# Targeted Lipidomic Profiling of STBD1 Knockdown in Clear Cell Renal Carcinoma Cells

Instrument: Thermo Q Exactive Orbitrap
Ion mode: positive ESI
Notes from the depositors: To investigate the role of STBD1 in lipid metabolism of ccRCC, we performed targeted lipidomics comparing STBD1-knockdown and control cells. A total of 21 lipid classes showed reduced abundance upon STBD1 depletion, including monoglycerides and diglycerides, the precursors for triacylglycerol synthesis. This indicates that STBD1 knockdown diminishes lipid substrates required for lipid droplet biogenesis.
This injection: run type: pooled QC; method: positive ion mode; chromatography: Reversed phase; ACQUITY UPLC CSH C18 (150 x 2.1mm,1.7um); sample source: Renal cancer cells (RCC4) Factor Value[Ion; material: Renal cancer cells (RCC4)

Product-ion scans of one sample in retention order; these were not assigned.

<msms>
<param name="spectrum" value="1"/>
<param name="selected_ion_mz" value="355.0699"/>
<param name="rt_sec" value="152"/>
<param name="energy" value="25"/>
<productMz>86.0607 91.0580 95.0863 114.0733 268.9793 285.0096 338.3413 355.0697</productMz>
<y>100 33 2 3 3 39 30 36</y>
</msms>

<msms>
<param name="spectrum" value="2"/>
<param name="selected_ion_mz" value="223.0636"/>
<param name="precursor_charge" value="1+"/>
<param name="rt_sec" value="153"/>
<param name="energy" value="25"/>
<productMz>81.0706 103.0687 164.9301 181.8621 223.0636</productMz>
<y>27 22 100 30 71</y>
</msms>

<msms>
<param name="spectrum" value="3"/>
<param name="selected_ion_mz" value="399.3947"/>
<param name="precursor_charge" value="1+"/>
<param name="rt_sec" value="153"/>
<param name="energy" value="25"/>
<productMz>98.0605 130.0864 304.9637 382.3679 399.3939</productMz>
<y>12 100 8 15 69</y>
</msms>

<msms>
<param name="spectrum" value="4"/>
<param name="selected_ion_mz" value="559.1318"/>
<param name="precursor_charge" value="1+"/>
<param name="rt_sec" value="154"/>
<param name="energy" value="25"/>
<productMz>88.9367 190.9792 479.0420 559.1315</productMz>
<y>3 3 3 100</y>
</msms>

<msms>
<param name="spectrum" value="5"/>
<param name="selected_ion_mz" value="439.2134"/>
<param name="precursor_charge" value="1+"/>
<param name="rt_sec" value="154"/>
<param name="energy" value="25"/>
<productMz>88.1127 102.1283 172.1157</productMz>
<y>33 100 13</y>
</msms>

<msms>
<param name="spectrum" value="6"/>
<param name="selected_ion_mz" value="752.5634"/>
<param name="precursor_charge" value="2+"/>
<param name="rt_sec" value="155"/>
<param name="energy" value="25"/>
<productMz>87.0446 97.4783 97.4846 99.0811 101.0969 108.0865 115.0758 117.0914 157.1222 175.1323 233.1753 386.9660 548.6132 937.3873</productMz>
<y>30 23 36 24 17 33 37 100 17 59 29 15 14 16</y>
</msms>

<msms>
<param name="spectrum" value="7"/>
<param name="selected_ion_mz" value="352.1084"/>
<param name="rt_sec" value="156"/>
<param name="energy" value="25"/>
<productMz>102.1282 104.0906 341.1050</productMz>
<y>100 5 5</y>
</msms>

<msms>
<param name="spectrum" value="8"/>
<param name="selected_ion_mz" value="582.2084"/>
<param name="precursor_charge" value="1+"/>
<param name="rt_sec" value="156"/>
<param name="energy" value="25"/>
<productMz>75.3801 197.2184 393.6534 580.6051</productMz>
<y>25 25 27 100</y>
</msms>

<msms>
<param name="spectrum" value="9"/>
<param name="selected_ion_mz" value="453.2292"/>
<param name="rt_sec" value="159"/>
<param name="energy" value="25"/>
<productMz>84.0811 89.9767 102.1283</productMz>
<y>6 5 100</y>
</msms>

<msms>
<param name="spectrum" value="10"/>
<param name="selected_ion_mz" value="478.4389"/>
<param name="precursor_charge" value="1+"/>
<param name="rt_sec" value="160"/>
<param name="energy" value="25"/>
<productMz>119.1153 136.8486 189.1385 279.7897 425.7617 478.4384</productMz>
<y>2 2 3 3 3 100</y>
</msms>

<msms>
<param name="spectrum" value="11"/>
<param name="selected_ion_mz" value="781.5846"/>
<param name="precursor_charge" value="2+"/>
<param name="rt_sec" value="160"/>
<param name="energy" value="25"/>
<productMz>87.0446 97.4813 99.0808 101.0964 108.0859 115.0759 117.0915 157.1223 166.6950 175.1326 233.1748 739.5400 861.7290 1105.9952</productMz>
<y>22 31 17 17 22 48 100 32 16 70 39 17 15 17</y>
</msms>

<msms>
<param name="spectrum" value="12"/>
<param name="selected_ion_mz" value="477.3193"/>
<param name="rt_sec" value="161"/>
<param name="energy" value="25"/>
<productMz>102.1283 180.0848 215.7814 355.1454 365.1938 477.3191</productMz>
<y>10 7 7 8 13 100</y>
</msms>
